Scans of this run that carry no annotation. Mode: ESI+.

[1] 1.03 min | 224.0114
S > 40 %: 182.858
M 10–40 %: 177.032, 181.987
W ≤ 10 %: 161.051, 178.030

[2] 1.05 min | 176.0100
S > 40 %: 116.929, 133.920
M 10–40 %: 129.049, 129.942
W ≤ 10 %: 88.011, 107.005, 130.919, 133.017, 142.972, 146.000, 147.016, 147.980

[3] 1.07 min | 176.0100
S > 40 %: 134.007
M 10–40 %: 116.993, 129.043, 129.981, 134.883
W ≤ 10 %: 106.895, 113.072, 115.094, 131.075, 132.992, 138.961, 139.941, 142.915, 147.162, 148.983

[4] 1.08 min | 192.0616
S > 40 %: 145.008, 149.914, 150.942
W ≤ 10 %: 84.985, 136.019, 145.962, 149.019, 155.005, 155.999, 162.846

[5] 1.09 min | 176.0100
S > 40 %: 128.991, 129.952, 133.960
M 10–40 %: 117.088, 142.900
W ≤ 10 %: 107.087, 112.048, 113.021, 131.076, 132.050, 132.989, 147.040, 148.004

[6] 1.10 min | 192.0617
S > 40 %: 144.962, 149.935, 150.890
W ≤ 10 %: 85.020, 136.025, 146.063, 146.952, 148.941, 154.888, 155.906

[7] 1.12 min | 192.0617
S > 40 %: 144.997, 149.977, 150.937
W ≤ 10 %: 84.993, 132.963, 146.009, 147.085, 149.093, 154.882, 156.038

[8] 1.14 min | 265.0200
S > 40 %: 223.870
M 10–40 %: 122.071, 144.040
W ≤ 10 %: 139.015, 241.750

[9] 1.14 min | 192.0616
S > 40 %: 144.965, 149.994, 150.932
W ≤ 10 %: 85.062, 135.954, 146.056, 154.881, 155.976

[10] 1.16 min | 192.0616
S > 40 %: 144.935, 149.966, 150.970
M 10–40 %: 146.087
W ≤ 10 %: 84.947, 149.016, 154.996, 156.050, 159.069

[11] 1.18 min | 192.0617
S > 40 %: 144.976, 149.981, 150.919
W ≤ 10 %: 85.052, 132.879, 146.078, 148.950, 155.040, 155.993

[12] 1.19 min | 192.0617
S > 40 %: 149.971, 150.971
M 10–40 %: 144.983
W ≤ 10 %: 85.025, 146.096, 149.051, 155.994

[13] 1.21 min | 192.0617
S > 40 %: 149.905, 150.969
M 10–40 %: 145.010
W ≤ 10 %: 84.993, 136.087, 146.069, 156.006

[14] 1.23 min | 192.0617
S > 40 %: 149.866, 150.983
M 10–40 %: 144.976, 151.983
W ≤ 10 %: 132.890, 135.965

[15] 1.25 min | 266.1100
S > 40 %: 122.080, 143.989
M 10–40 %: 123.020
W ≤ 10 %: 139.087, 144.992, 156.028

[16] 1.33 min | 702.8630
S > 40 %: 430.773, 566.679
M 10–40 %: 362.767, 634.676
W ≤ 10 %: 226.919

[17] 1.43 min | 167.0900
S > 40 %: 139.044
M 10–40 %: 122.025, 125.943
W ≤ 10 %: 140.107

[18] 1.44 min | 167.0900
S > 40 %: 139.091
M 10–40 %: 122.046, 125.930
W ≤ 10 %: 140.137

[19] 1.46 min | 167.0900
S > 40 %: 125.973, 139.070
M 10–40 %: 122.028
W ≤ 10 %: 140.093

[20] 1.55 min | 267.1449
S > 40 %: 122.040, 237.115, 239.099
M 10–40 %: 139.048, 209.103, 221.096, 238.080
W ≤ 10 %: 123.059, 124.021, 144.069, 204.078, 222.119, 240.059

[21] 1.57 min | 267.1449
S > 40 %: 122.064, 237.134, 239.101
M 10–40 %: 139.077, 209.053, 238.110
W ≤ 10 %: 122.996, 124.041, 144.044, 204.053, 221.084, 222.084, 240.067

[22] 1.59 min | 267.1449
S > 40 %: 122.039, 237.038, 239.040
M 10–40 %: 139.111, 209.098
W ≤ 10 %: 123.040, 124.058, 204.092, 221.099, 222.059, 238.099, 240.114

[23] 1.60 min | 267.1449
S > 40 %: 122.086, 237.063, 239.117
M 10–40 %: 139.074, 209.156, 238.115
W ≤ 10 %: 123.068, 124.107, 204.081, 221.108, 222.087, 240.124

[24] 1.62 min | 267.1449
S > 40 %: 122.067, 237.108, 239.091
M 10–40 %: 139.095, 209.095, 238.067
W ≤ 10 %: 122.994, 124.074, 204.031, 221.066, 222.063, 240.090

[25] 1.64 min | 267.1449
S > 40 %: 122.035, 237.148, 239.155
M 10–40 %: 139.066, 209.117, 238.109
W ≤ 10 %: 123.080, 124.084, 204.091, 221.125, 222.139, 240.068

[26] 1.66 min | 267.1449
S > 40 %: 122.029, 237.119, 239.132
M 10–40 %: 139.043, 209.107, 221.112, 238.116
W ≤ 10 %: 123.068, 124.009, 204.087, 222.140, 240.061

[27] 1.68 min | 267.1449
S > 40 %: 122.070, 237.080, 239.062
M 10–40 %: 139.060, 209.078, 221.081, 222.058, 238.105
W ≤ 10 %: 123.037, 124.089, 204.088, 240.079

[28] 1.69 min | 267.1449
S > 40 %: 122.078, 237.096, 239.091
M 10–40 %: 139.111, 209.102, 221.116
W ≤ 10 %: 122.994, 124.083, 204.082, 222.107, 238.143, 240.143

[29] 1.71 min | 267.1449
S > 40 %: 122.034, 237.109, 239.110
M 10–40 %: 139.044, 209.124, 238.118
W ≤ 10 %: 123.054, 124.040, 204.070, 221.124, 222.112, 240.107

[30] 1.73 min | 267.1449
S > 40 %: 122.059, 237.123, 239.129
M 10–40 %: 139.063, 209.154, 238.077
W ≤ 10 %: 123.063, 124.072, 192.046, 204.095, 221.056, 222.121, 240.066

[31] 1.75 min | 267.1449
S > 40 %: 122.046, 237.117, 239.089
M 10–40 %: 139.005, 209.061, 221.101, 238.064
W ≤ 10 %: 123.049, 124.054, 204.079, 219.041, 222.088, 225.793, 240.068

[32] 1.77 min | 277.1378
S > 40 %: 139.049
M 10–40 %: 127.054, 151.032
W ≤ 10 %: 140.017

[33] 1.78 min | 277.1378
S > 40 %: 139.082
M 10–40 %: 127.051, 151.064
W ≤ 10 %: 140.018

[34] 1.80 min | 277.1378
S > 40 %: 139.058
M 10–40 %: 127.057, 151.031
W ≤ 10 %: 140.012

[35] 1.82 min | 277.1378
S > 40 %: 139.046
M 10–40 %: 127.089, 151.056
W ≤ 10 %: 140.036

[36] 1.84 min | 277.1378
S > 40 %: 139.073
M 10–40 %: 127.001, 151.041
W ≤ 10 %: 140.022

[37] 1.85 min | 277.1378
S > 40 %: 139.048
M 10–40 %: 127.026, 151.043
W ≤ 10 %: 139.957

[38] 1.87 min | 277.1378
S > 40 %: 139.074
M 10–40 %: 127.063, 150.995
W ≤ 10 %: 140.001

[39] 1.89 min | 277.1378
S > 40 %: 139.008
M 10–40 %: 127.056, 151.077
W ≤ 10 %: 140.037

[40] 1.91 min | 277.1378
S > 40 %: 139.034
M 10–40 %: 127.108, 151.042
W ≤ 10 %: 140.042

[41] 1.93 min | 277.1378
S > 40 %: 139.047
M 10–40 %: 127.057, 151.011
W ≤ 10 %: 139.977

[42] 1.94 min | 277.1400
S > 40 %: 139.045
M 10–40 %: 127.028, 151.082
W ≤ 10 %: 139.993

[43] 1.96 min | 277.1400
S > 40 %: 139.061
M 10–40 %: 127.058, 151.052
W ≤ 10 %: 140.003

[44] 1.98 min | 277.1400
S > 40 %: 139.056
M 10–40 %: 127.069, 151.076
W ≤ 10 %: 140.014, 277.137

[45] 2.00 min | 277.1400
S > 40 %: 139.034
M 10–40 %: 127.077, 151.055
W ≤ 10 %: 140.060

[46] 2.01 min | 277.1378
S > 40 %: 139.074
M 10–40 %: 127.064, 151.012
W ≤ 10 %: 139.966

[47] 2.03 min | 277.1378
S > 40 %: 139.083
M 10–40 %: 127.071, 151.034
W ≤ 10 %: 139.988

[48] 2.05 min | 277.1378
S > 40 %: 139.072
M 10–40 %: 127.035, 151.063
W ≤ 10 %: 140.003

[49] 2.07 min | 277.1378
S > 40 %: 139.055
M 10–40 %: 127.063, 151.032
W ≤ 10 %: 140.026

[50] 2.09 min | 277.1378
S > 40 %: 139.048
M 10–40 %: 127.070, 151.024
W ≤ 10 %: 140.024

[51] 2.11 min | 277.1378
S > 40 %: 139.037
M 10–40 %: 127.074, 151.038
W ≤ 10 %: 140.045, 235.069

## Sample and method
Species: Thalassiosira pseudonana
MS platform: Thermo Scientific LTQ FT Ultra
Extract: 90:10 water:acetonitrile
Method: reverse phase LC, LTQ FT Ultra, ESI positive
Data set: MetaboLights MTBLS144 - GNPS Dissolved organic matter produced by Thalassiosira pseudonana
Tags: Thalassiosira pseudonana
